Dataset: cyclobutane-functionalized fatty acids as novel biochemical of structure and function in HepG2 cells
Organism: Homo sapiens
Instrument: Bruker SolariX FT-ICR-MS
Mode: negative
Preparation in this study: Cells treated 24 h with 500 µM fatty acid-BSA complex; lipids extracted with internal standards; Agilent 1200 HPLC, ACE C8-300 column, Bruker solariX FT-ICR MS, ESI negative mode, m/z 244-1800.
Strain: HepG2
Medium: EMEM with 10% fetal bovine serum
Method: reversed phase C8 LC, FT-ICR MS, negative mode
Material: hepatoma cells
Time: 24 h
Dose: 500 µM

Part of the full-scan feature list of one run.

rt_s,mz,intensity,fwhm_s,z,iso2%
1190,820.551,8.3e4,6,-,-
1192,827.084,1.2e5,12,-,-
1192,268.874,6.2e4,9,-,-
1194,264.524,6.3e4,10,-,-
1198,494.317,1.0e5,13,-,-
1203,563.495,1.6e5,8,-,-
1207,831.636,8.9e4,13,-,-
1208,845.550,1.0e5,8,-,-
1213,264.190,1.1e5,63,-,-
1217,804.555,1.0e5,17,-,-
1217,858.599,9.8e4,9,-,-
1225,821.552,8.2e4,10,-,-
1227,792.538,1.3e5,20,-,-
1229,671.067,1.1e5,57,-,-
1233,845.550,1.1e5,8,-,-
1233,478.279,9.0e4,13,-,-
1234,806.551,1.2e5,19,-,-
1234,804.554,1.2e5,16,-,-
1235,827.082,1.1e5,8,-,-
1242,792.538,1.2e5,13,-,-
1248,671.067,1.3e5,35,-,-
1248,792.500,9.1e4,8,-,-
1249,845.551,1.0e5,15,-,-
1250,649.469,6.8e4,8,-,-
1254,268.874,7.3e4,63,-,-
1262,845.551,1.1e5,12,-,-
1262,858.654,1.1e5,13,-,-
1272,804.555,9.6e4,12,-,-
1276,806.550,1.1e5,20,-,-
1277,981.097,9.1e4,8,-,-
1280,567.525,1.6e5,9,-,-
1280,833.588,1.5e5,56,-,-
1283,827.083,8.8e4,20,-,-
1285,858.654,9.5e4,16,-,-
1285,945.541,9.4e4,7,-,-
1285,875.560,1.3e5,22,-,-
1285,268.874,6.9e4,30,-,-
1287,309.277,1.0e5,15,-,-
1290,804.553,9.0e4,6,-,-
1293,872.577,1.2e5,28,-,-
1294,695.495,1.1e5,21,-,-
1295,858.599,1.3e5,16,-,-
1296,803.608,7.1e4,13,-,-
1299,625.382,6.3e4,12,-,-
1300,824.522,1.1e5,14,-,-
1302,697.510,1.4e5,15,-,-
1304,827.081,1.3e5,19,-,-
1310,802.540,8.5e4,12,-,-
1314,148.641,1.5e5,13,-,-
1316,827.082,1.5e5,62,-,-
1317,1073.818,1.1e5,10,-,-
1317,981.097,9.2e4,7,-,-
1318,655.575,1.2e5,13,-,-
1318,149.143,5.8e4,8,-,-
1319,857.652,8.1e4,8,-,-
1320,1072.814,1.6e5,17,-,-
1323,820.621,1.0e5,13,-,-
1323,697.510,8.0e4,5,-,-
1329,872.578,1.5e5,38,1,-
1329,875.560,1.4e5,22,-,-
1330,822.555,1.6e5,35,-,-
1331,857.652,1.5e5,38,-,-
1332,723.525,1.1e5,19,-,-
1337,898.591,1.2e5,38,-,-
1337,695.495,1.0e5,13,-,-
1341,858.599,9.8e4,21,-,-
1344,798.508,1.2e5,15,-,-
1345,825.526,1.4e5,8,-,-
1346,697.510,1.5e5,36,-,-
1347,929.539,1.3e5,16,-,-
1347,726.544,9.9e4,16,-,-
1350,746.536,1.2e5,11,-,-
1352,276.875,8.0e4,18,-,-
1354,671.067,1.2e5,15,-,-
1354,268.874,6.2e4,27,-,-
1355,725.541,1.5e5,31,-,-
1355,850.495,6.9e4,4,-,-
1356,720.521,1.6e5,28,-,-
1356,792.519,1.1e5,16,-,-
1356,806.550,1.1e5,7,-,-
1358,649.257,6.9e4,7,-,-
1363,754.574,1.6e5,15,-,-
1363,704.471,1.6e5,18,-,-
1364,724.528,9.9e4,18,-,-
1364,730.486,9.2e4,12,-,-
1367,927.532,1.3e5,4,-,-
1372,753.557,1.3e5,13,-,-
1373,849.490,1.3e5,9,-,-
1375,740.514,1.4e5,7,-,-
1378,824.521,8.0e4,5,-,-
1379,742.530,1.5e5,18,-,-
1379,276.203,6.5e4,7,-,-
1384,755.577,1.1e5,11,-,-
1385,293.199,9.6e4,10,-,-
1386,817.538,1.3e5,10,-,-
1387,743.542,1.5e5,4,1,-
1389,789.509,1.6e5,13,-,-
1393,820.499,1.5e5,13,-,-
1393,276.875,6.3e4,17,-,-
1396,981.097,7.6e4,9,-,-
1398,820.549,1.6e5,19,-,-
1401,824.523,1.2e5,19,-,-
1403,730.485,1.5e5,34,-,-
1405,893.550,8.8e4,4,-,-
1407,806.512,1.2e5,13,-,-
1407,907.506,1.1e5,11,-,-
1411,833.587,1.4e5,5,-,-
1413,723.484,9.6e4,9,-,-
1414,656.505,1.4e5,22,-,-
1417,628.475,7.8e4,9,-,-
1418,820.549,1.5e5,13,-,-
1420,625.457,1.0e5,11,-,-
1421,857.472,1.1e5,6,-,-
1421,827.082,1.0e5,19,-,-
1423,957.577,1.2e5,9,-,-
1423,689.461,8.1e4,19,-,-
1423,285.851,7.3e4,6,-,-
1424,804.538,8.1e4,5,-,-
1426,758.498,1.0e5,4,-,-
1427,821.512,9.1e4,10,-,-
1428,294.524,1.4e5,12,-,-
1429,671.067,1.1e5,44,-,-
1429,252.854,7.0e4,10,-,-
1431,883.533,1.3e5,11,-,-
1434,806.591,1.2e5,5,-,-
1435,832.528,9.1e4,5,-,-
1440,827.082,1.3e5,50,-,-
1441,933.578,1.6e5,14,-,-
1441,833.590,7.9e4,13,-,-
1443,719.470,1.5e5,10,-,-
1443,715.475,1.3e5,20,-,-
1443,731.529,8.5e4,5,-,-
1444,282.207,6.7e4,21,-,-
1445,820.550,9.4e4,20,-,-
1445,277.535,8.3e4,20,-,-
1449,876.551,1.2e5,30,-,-
1450,253.526,9.2e4,13,-,-
1452,747.500,1.5e5,15,-,-
1452,786.491,1.0e5,11,-,-
1456,772.531,1.3e5,18,-,-
1457,262.198,1.2e5,20,-,-
1458,808.577,1.6e5,78,-,-
1458,801.527,1.2e5,45,-,-
1459,808.492,1.6e5,7,-,-
1459,876.601,1.1e5,8,-,-
1459,811.548,9.7e4,8,-,-
1460,286.523,1.2e5,8,3,-
1465,245.506,8.3e4,11,-,-
1465,227.856,7.7e4,5,-,-
1466,685.538,1.5e5,13,-,-
1466,706.323,1.3e5,5,-,-
1466,660.447,7.5e4,10,-,-
1467,733.468,1.6e5,18,-,-
1467,632.521,1.5e5,26,-,-
1467,809.495,8.3e4,10,-,-
1468,252.854,8.0e4,13,-,-
1469,671.067,1.1e5,7,-,-
1470,848.601,1.3e5,12,-,-
1470,851.540,1.1e5,5,-,-
1470,981.096,1.1e5,9,-,-
1471,177.120,8.9e4,9,-,-
1471,442.768,7.9e4,9,-,-
1472,953.507,1.3e5,12,1,-
1472,227.185,8.6e4,12,-,-
1474,808.492,1.2e5,15,-,-
1476,760.558,1.1e5,6,-,-
1476,687.465,1.4e5,13,-,-
1476,261.526,1.0e5,19,-,-
1477,287.195,1.3e5,14,3,-
1477,924.598,1.1e5,7,-,-
1478,861.561,9.9e4,8,-,-
1479,785.498,1.3e5,15,-,-
1479,709.533,1.3e5,13,-,-
1479,876.599,1.1e5,8,-,-
1480,801.527,1.3e5,18,-,-
1482,277.535,6.5e4,12,-,-
1483,832.588,1.6e5,8,-,-
1483,253.526,1.5e5,18,3,-
1483,848.601,1.5e5,26,-,-
1483,873.579,1.0e5,7,-,-
1484,761.552,1.2e5,10,-,-
1484,568.485,1.2e5,11,-,-
1484,282.879,1.1e5,112,-,-
1486,563.331,1.5e5,10,-,-
1486,634.537,9.3e4,21,-,-
1488,786.585,1.1e5,10,-,-
1488,393.291,8.3e4,15,-,-
1488,283.213,5.4e4,11,-,-
1489,913.543,1.4e5,5,-,-
1489,859.565,1.3e5,20,-,-
1490,811.512,9.4e4,11,-,-
1490,278.187,8.6e4,15,-,-
1491,762.517,1.1e5,7,-,-
1491,227.857,7.6e4,6,-,-
1492,786.575,1.6e5,15,-,-
1492,659.452,1.1e5,13,-,-
1493,861.503,1.5e5,10,-,-
1493,774.520,1.5e5,11,-,-
1493,646.440,9.0e4,20,-,-
1493,660.457,9.8e4,9,-,-
